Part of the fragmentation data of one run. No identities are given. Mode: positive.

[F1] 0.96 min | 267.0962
85.029 118
85.070 169
122.098 138
122.129 118
161.989 210
162.020 97
163.150 108
193.991 179
214.070 113
219.176 143
231.134 133
249.081 67
249.106 123
250.094 92
267.097 999

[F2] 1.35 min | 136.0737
96.650 31
136.074 999

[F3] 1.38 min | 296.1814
127.079 95
136.073 130
141.047 63
181.081 55
182.088 99
183.099 999
183.144 122
184.101 253
185.113 79
199.026 67
219.140 63
258.970 79
279.151 67
279.823 87
282.040 91

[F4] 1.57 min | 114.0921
113.635 86
114.091 999
114.126 118
114.258 68
114.404 54

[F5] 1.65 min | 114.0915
103.758 80
114.092 999

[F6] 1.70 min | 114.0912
114.092 999
114.146 121
114.281 43
114.485 50

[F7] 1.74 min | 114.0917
97.064 158
114.091 999

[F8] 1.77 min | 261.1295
113.062 113
165.091 92
167.108 84
207.131 55
219.070 76
227.091 97
235.077 122
243.925 76
245.090 88
251.055 105
261.133 999

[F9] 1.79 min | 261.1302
109.120 304
181.085 180
183.003 47
197.109 78
201.049 187
207.091 156
216.161 180
217.073 125
219.096 172
224.127 140
225.151 164
227.127 195
243.111 133
245.096 125
261.130 999

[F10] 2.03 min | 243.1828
81.071 40
84.079 71
85.062 51
86.083 53
95.086 56
102.071 53
102.092 890
103.100 39
109.106 47
121.107 37
123.117 202
124.148 39
128.108 37
165.088 55
184.171 43
185.178 50
196.107 58
207.142 39
209.116 50
225.148 39
227.025 53
229.103 48
243.183 999

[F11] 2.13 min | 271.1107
86.097 999
87.095 200
95.081 96
169.047 145
194.085 96
197.045 145
226.078 269
226.162 138
227.119 48
253.105 90
254.259 165
271.107 875

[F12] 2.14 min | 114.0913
114.064 318
114.093 999
114.124 263

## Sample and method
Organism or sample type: Homo sapiens
Instrument: maXis
Clinical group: healthy
Method: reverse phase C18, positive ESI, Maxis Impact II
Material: skin swab, armpit
Time: Week 10
Study: Lululemon clothes study
Accession: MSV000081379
